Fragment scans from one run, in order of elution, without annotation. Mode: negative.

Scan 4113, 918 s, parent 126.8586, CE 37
• (126.9054 m/z, 100)
• (127.0516 m/z, 1)

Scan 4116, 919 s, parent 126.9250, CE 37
• (126.9052 m/z, 100)
• (127.0476 m/z, 1)

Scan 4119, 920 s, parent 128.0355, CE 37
• (71.2701 m/z, 64)
• (98.1400 m/z, 12)
• (128.0352 m/z, 100)

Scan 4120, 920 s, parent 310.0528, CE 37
• (102.0564 m/z, 100)
• (126.9054 m/z, 35)
• (170.0441 m/z, 95)
• (174.0781 m/z, 32)
• (185.8738 m/z, 17)
• (207.8250 m/z, 16)
• (211.8354 m/z, 18)
• (224.2765 m/z, 16)

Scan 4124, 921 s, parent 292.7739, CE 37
• (50.7183 m/z, 3)
• (67.3134 m/z, 3)
• (72.1228 m/z, 7)
• (126.9053 m/z, 100)
• (128.5643 m/z, 4)
• (153.3997 m/z, 3)
• (156.5374 m/z, 3)
• (164.6136 m/z, 3)
• (261.8134 m/z, 3)
• (292.7734 m/z, 25)

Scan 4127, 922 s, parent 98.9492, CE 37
• (82.9544 m/z, 4)
• (98.9493 m/z, 100)

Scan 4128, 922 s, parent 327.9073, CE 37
• (126.9052 m/z, 100)

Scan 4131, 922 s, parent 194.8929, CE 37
• (126.9053 m/z, 100)
• (194.8933 m/z, 3)

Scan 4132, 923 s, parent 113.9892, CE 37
• (71.0958 m/z, 100)
• (71.0999 m/z, 83)
• (73.9342 m/z, 34)
• (107.1155 m/z, 40)

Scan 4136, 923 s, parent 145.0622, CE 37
• (59.4570 m/z, 71)
• (72.1252 m/z, 66)
• (73.4081 m/z, 100)
• (90.0478 m/z, 77)
• (90.6870 m/z, 71)
• (98.5677 m/z, 68)
• (127.0307 m/z, 67)
• (127.4020 m/z, 68)

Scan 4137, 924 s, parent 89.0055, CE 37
• (51.6325 m/z, 92)
• (61.8577 m/z, 91)
• (66.1116 m/z, 100)

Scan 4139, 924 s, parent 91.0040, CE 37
• (50.0319 m/z, 25)
• (51.3972 m/z, 23)
• (71.1168 m/z, 100)
• (72.1300 m/z, 23)
• (86.3720 m/z, 22)

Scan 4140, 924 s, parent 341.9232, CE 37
• (72.5996 m/z, 4)
• (74.7629 m/z, 3)
• (111.9985 m/z, 3)
• (120.7441 m/z, 3)
• (126.9054 m/z, 100)
• (310.0673 m/z, 3)
• (323.5321 m/z, 3)

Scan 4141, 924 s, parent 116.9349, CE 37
• (54.3955 m/z, 5)
• (73.0298 m/z, 36)
• (88.9945 m/z, 6)
• (116.9350 m/z, 100)

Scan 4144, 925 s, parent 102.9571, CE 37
• (59.0139 m/z, 100)
• (102.9568 m/z, 3)

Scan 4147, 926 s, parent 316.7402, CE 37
• (96.9599 m/z, 2)
• (112.9860 m/z, 17)
• (126.9052 m/z, 19)
• (316.7405 m/z, 100)

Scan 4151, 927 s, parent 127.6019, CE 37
• (66.0451 m/z, 97)
• (73.0041 m/z, 100)
• (94.8770 m/z, 94)
• (121.9993 m/z, 98)

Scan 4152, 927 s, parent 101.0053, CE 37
• (84.9514 m/z, 100)

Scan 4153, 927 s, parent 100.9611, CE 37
• (84.9514 m/z, 100)

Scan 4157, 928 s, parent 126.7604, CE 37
• (126.9053 m/z, 100)
• (127.0492 m/z, 1)

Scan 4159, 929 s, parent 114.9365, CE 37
• (55.7525 m/z, 2)
• (58.6339 m/z, 2)
• (60.9617 m/z, 2)
• (88.5583 m/z, 2)
• (107.8687 m/z, 2)
• (114.9366 m/z, 100)

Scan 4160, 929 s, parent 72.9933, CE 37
• (62.8363 m/z, 42)
• (72.9932 m/z, 100)

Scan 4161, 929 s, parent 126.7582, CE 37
• (126.9054 m/z, 100)
• (127.0497 m/z, 1)

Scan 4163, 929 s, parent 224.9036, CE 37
• (126.9054 m/z, 100)
• (224.9035 m/z, 2)

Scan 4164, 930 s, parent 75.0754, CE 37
• (72.9933 m/z, 100)
• (75.0750 m/z, 22)

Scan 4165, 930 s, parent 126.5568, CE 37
• (126.9053 m/z, 100)
• (127.0517 m/z, 1)

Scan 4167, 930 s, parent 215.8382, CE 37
• (68.9701 m/z, 2)
• (80.8945 m/z, 2)
• (126.9054 m/z, 63)
• (215.8383 m/z, 100)

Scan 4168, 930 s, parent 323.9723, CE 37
• (73.0711 m/z, 5)
• (102.0561 m/z, 5)
• (117.0659 m/z, 3)
• (126.9054 m/z, 100)
• (165.8897 m/z, 4)
• (247.7903 m/z, 4)
• (251.9510 m/z, 6)
• (299.2222 m/z, 4)
• (313.0096 m/z, 3)

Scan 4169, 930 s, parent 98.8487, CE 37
• (82.9544 m/z, 100)

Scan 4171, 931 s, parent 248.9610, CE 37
• (98.9493 m/z, 100)
• (112.9859 m/z, 8)
• (126.9053 m/z, 11)

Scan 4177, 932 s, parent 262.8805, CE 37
• (54.6968 m/z, 8)
• (85.1366 m/z, 7)
• (117.4745 m/z, 6)
• (121.7343 m/z, 7)
• (126.9054 m/z, 100)
• (194.8927 m/z, 26)

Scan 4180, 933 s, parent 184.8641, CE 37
• (72.0266 m/z, 2)
• (126.9054 m/z, 100)
• (151.0644 m/z, 2)
• (184.8645 m/z, 33)

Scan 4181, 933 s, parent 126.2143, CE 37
• (61.1349 m/z, 25)
• (62.4747 m/z, 30)
• (91.6491 m/z, 29)
• (126.2148 m/z, 100)

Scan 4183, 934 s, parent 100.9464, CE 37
• (84.9514 m/z, 3)
• (100.9463 m/z, 100)

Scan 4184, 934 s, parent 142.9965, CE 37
• (59.2192 m/z, 7)
• (73.4067 m/z, 9)
• (75.0088 m/z, 100)

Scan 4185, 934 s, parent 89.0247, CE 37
• (54.3397 m/z, 49)
• (58.0826 m/z, 49)
• (69.2991 m/z, 51)
• (81.5170 m/z, 52)
• (89.0246 m/z, 100)

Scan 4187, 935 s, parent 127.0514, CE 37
• (126.9053 m/z, 100)

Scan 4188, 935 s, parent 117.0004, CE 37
• (73.0297 m/z, 100)
• (96.8891 m/z, 15)

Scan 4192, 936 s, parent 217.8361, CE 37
• (76.0789 m/z, 3)
• (114.9595 m/z, 3)
• (126.9053 m/z, 46)
• (217.8367 m/z, 100)

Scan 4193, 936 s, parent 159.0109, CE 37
• (53.0544 m/z, 44)
• (101.0050 m/z, 80)
• (159.0119 m/z, 100)

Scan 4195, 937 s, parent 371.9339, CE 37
• (71.0387 m/z, 3)
• (126.9053 m/z, 100)

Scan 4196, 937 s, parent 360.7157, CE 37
• (55.4709 m/z, 5)
• (61.4647 m/z, 6)
• (67.8220 m/z, 5)
• (71.8487 m/z, 14)
• (83.1827 m/z, 5)
• (126.9054 m/z, 100)
• (138.7554 m/z, 5)
• (177.4760 m/z, 5)
• (360.7155 m/z, 81)

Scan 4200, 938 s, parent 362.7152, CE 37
• (79.9931 m/z, 8)
• (126.9053 m/z, 86)
• (154.8567 m/z, 10)
• (159.0984 m/z, 10)
• (321.2476 m/z, 9)
• (362.7143 m/z, 100)

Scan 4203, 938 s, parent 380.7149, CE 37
• (126.9053 m/z, 100)
• (380.7156 m/z, 12)

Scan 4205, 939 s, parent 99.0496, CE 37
• (82.9544 m/z, 100)

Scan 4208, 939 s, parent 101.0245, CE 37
• (84.9514 m/z, 100)

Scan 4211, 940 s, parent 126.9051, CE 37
• (126.9054 m/z, 100)

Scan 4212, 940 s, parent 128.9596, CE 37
• (54.2759 m/z, 53)
• (66.7810 m/z, 46)
• (72.6296 m/z, 100)
• (73.5104 m/z, 57)
• (88.1849 m/z, 54)

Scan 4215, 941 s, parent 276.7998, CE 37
• (126.9052 m/z, 100)
• (276.7999 m/z, 72)

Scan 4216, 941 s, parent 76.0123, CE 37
• (54.1802 m/z, 12)
• (57.4193 m/z, 11)
• (71.9131 m/z, 11)
• (72.3940 m/z, 22)
• (76.0123 m/z, 100)

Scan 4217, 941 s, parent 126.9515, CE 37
• (126.9054 m/z, 100)
• (127.0519 m/z, 1)

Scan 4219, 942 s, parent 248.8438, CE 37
• (98.9492 m/z, 100)
• (112.9860 m/z, 7)
• (126.9053 m/z, 10)
• (248.8439 m/z, 17)

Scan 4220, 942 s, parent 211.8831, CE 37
• (51.9575 m/z, 3)
• (85.2832 m/z, 3)
• (126.9052 m/z, 100)
• (211.8828 m/z, 5)

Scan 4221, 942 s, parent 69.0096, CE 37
• (59.0982 m/z, 100)

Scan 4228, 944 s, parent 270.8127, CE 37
• (126.9051 m/z, 100)

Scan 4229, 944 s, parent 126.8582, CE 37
• (126.9053 m/z, 100)
• (127.0495 m/z, 1)

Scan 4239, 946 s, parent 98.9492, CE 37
• (82.9544 m/z, 4)
• (98.9493 m/z, 100)

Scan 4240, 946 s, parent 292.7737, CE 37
• (126.9053 m/z, 100)
• (181.0856 m/z, 3)
• (198.8011 m/z, 3)
• (292.7728 m/z, 28)

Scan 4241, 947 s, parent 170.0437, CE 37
• (74.8829 m/z, 4)
• (75.8973 m/z, 5)
• (102.0564 m/z, 100)

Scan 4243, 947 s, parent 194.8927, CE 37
• (71.1800 m/z, 2)
• (126.9054 m/z, 100)
• (194.8931 m/z, 3)

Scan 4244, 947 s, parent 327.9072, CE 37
• (126.9053 m/z, 100)

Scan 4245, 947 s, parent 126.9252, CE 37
• (126.9054 m/z, 100)
• (127.0484 m/z, 1)

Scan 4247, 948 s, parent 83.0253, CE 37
• (67.0169 m/z, 4)
• (72.3958 m/z, 6)
• (83.0253 m/z, 100)

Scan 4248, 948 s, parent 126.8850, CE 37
• (126.9054 m/z, 100)
• (127.0520 m/z, 1)

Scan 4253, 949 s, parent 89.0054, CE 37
• (55.2303 m/z, 87)
• (55.9271 m/z, 97)
• (64.3656 m/z, 80)
• (66.6391 m/z, 100)
• (82.7255 m/z, 79)
• (84.4128 m/z, 98)
• (86.9227 m/z, 87)

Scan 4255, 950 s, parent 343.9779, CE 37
• (68.1005 m/z, 10)
• (98.9494 m/z, 100)
• (171.2095 m/z, 9)
• (184.1469 m/z, 9)

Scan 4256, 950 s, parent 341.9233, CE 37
• (71.1805 m/z, 4)
• (72.6007 m/z, 7)
• (75.3997 m/z, 5)
• (79.7320 m/z, 4)
• (79.8512 m/z, 5)
• (87.5450 m/z, 4)
• (88.4888 m/z, 4)
• (111.5098 m/z, 4)
• (126.9052 m/z, 100)
• (212.4180 m/z, 4)

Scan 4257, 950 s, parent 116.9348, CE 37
• (61.4089 m/z, 6)
• (73.0295 m/z, 41)
• (84.5308 m/z, 5)
• (116.9350 m/z, 100)

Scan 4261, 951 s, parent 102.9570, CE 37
• (59.0139 m/z, 100)
• (72.9436 m/z, 3)

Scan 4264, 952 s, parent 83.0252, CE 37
• (54.2781 m/z, 76)
• (56.9551 m/z, 91)
• (65.0682 m/z, 82)
• (72.6635 m/z, 100)
• (75.6199 m/z, 86)
• (77.2808 m/z, 81)

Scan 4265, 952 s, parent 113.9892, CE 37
• (50.5693 m/z, 92)
• (69.7911 m/z, 90)
• (80.4314 m/z, 100)

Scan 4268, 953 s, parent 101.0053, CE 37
• (84.9513 m/z, 100)
• (101.0053 m/z, 28)

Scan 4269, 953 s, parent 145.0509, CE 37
• (64.0964 m/z, 80)
• (65.5617 m/z, 90)
• (66.6754 m/z, 79)
• (69.2697 m/z, 84)
• (70.3483 m/z, 77)
• (94.6793 m/z, 80)
• (95.1569 m/z, 94)
• (119.5839 m/z, 99)
• (135.6260 m/z, 100)

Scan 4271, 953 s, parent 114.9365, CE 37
• (50.9025 m/z, 2)
• (53.3662 m/z, 2)
• (60.4088 m/z, 2)
• (71.6509 m/z, 10)
• (104.8365 m/z, 2)
• (114.9364 m/z, 100)

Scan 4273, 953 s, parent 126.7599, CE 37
• (126.9053 m/z, 100)
• (127.0496 m/z, 1)

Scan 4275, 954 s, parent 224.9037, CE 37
• (126.9053 m/z, 100)
• (224.9044 m/z, 3)

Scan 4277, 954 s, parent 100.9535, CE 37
• (57.0346 m/z, 14)
• (84.9514 m/z, 100)

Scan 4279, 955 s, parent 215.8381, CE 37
• (60.1916 m/z, 2)
• (72.3844 m/z, 1)
• (84.0624 m/z, 2)
• (126.9055 m/z, 55)
• (215.8383 m/z, 100)

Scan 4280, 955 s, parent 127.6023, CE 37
• (53.5667 m/z, 77)
• (53.6455 m/z, 71)
• (58.4173 m/z, 62)
• (63.4948 m/z, 65)
• (68.1249 m/z, 61)
• (72.3995 m/z, 73)
• (72.4029 m/z, 100)
• (78.2360 m/z, 62)
• (98.4740 m/z, 62)
• (109.2910 m/z, 67)

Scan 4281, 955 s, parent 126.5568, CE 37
• (126.9053 m/z, 100)
• (127.0481 m/z, 1)

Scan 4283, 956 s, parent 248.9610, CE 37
• (98.9493 m/z, 100)
• (112.9859 m/z, 7)
• (126.9053 m/z, 11)

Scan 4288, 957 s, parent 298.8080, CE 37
• (57.6217 m/z, 28)
• (71.2224 m/z, 74)
• (71.2264 m/z, 64)
• (103.4623 m/z, 32)
• (125.5530 m/z, 28)
• (126.9058 m/z, 100)
• (158.1502 m/z, 33)
• (158.5163 m/z, 29)

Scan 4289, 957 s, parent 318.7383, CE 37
• (126.9052 m/z, 36)
• (135.7080 m/z, 5)
• (170.3952 m/z, 6)
• (318.7379 m/z, 100)

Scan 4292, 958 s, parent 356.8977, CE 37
• (54.6192 m/z, 4)
• (71.5584 m/z, 10)
• (71.5620 m/z, 11)
• (78.5884 m/z, 6)
• (94.9818 m/z, 5)
• (97.7947 m/z, 4)
• (99.2817 m/z, 5)
• (126.9053 m/z, 100)
• (335.6168 m/z, 4)

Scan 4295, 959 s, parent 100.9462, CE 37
• (84.9514 m/z, 4)
• (100.9463 m/z, 100)

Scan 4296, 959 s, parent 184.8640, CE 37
• (114.8717 m/z, 3)
• (117.0636 m/z, 3)
• (126.9053 m/z, 100)
• (184.8644 m/z, 45)

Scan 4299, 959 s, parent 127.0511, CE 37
• (126.9052 m/z, 100)

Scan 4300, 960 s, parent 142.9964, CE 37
• (53.9527 m/z, 7)
• (54.8966 m/z, 8)
• (75.0090 m/z, 100)
• (104.0891 m/z, 8)

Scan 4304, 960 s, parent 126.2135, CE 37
• (69.2523 m/z, 45)
• (72.5976 m/z, 80)
• (79.1068 m/z, 51)
• (79.6040 m/z, 52)
• (82.0623 m/z, 52)
• (92.9072 m/z, 67)
• (106.7837 m/z, 63)
• (114.5570 m/z, 46)
• (114.6745 m/z, 63)
• (126.2123 m/z, 100)

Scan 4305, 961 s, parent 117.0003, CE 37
• (68.8991 m/z, 15)
• (73.0296 m/z, 100)
• (113.1420 m/z, 15)

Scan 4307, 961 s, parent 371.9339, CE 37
• (126.9053 m/z, 100)

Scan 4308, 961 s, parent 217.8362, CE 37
• (60.4432 m/z, 4)
• (65.2058 m/z, 4)
• (72.3997 m/z, 6)
• (78.4013 m/z, 4)
• (101.7251 m/z, 4)
• (126.9053 m/z, 46)
• (139.6073 m/z, 4)
• (167.3307 m/z, 4)
• (182.6882 m/z, 3)
• (217.8365 m/z, 100)

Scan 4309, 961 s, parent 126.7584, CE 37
• (126.9054 m/z, 100)
• (127.0519 m/z, 1)

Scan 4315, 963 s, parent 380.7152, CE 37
• (126.9053 m/z, 100)
• (380.7159 m/z, 16)

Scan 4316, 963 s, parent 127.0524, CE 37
• (126.7562 m/z, 1)
• (126.9053 m/z, 100)
• (127.0494 m/z, 1)

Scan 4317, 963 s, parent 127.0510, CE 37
• (126.7556 m/z, 1)
• (126.9053 m/z, 100)
• (127.0499 m/z, 2)

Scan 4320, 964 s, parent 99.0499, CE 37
• (82.9543 m/z, 100)
• (99.0499 m/z, 30)

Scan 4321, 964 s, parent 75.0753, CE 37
• (72.9932 m/z, 100)
• (75.0764 m/z, 8)

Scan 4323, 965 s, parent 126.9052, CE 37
• (126.9054 m/z, 100)

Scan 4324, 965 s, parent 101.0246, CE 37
• (84.9513 m/z, 100)

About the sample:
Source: Mus musculus
MS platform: Thermo Q Exactive Plus Orbitrap
Preparation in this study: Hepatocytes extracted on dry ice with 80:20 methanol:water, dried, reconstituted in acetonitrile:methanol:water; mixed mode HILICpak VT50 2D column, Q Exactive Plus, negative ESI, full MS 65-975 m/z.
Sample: treatment: 5 mM glutamine resupply after glutamine-free medium; time: 60 min after glutamine; genotype: GLS2 knockout; material: primary hepatocytes; chromatography: Other; HILICpak VT50 2D column (150 mm x 2.0 mm, 5 µm particle size, Shodex, Japan)
Dataset: GLS2KO vs WT mouse hepatocytes
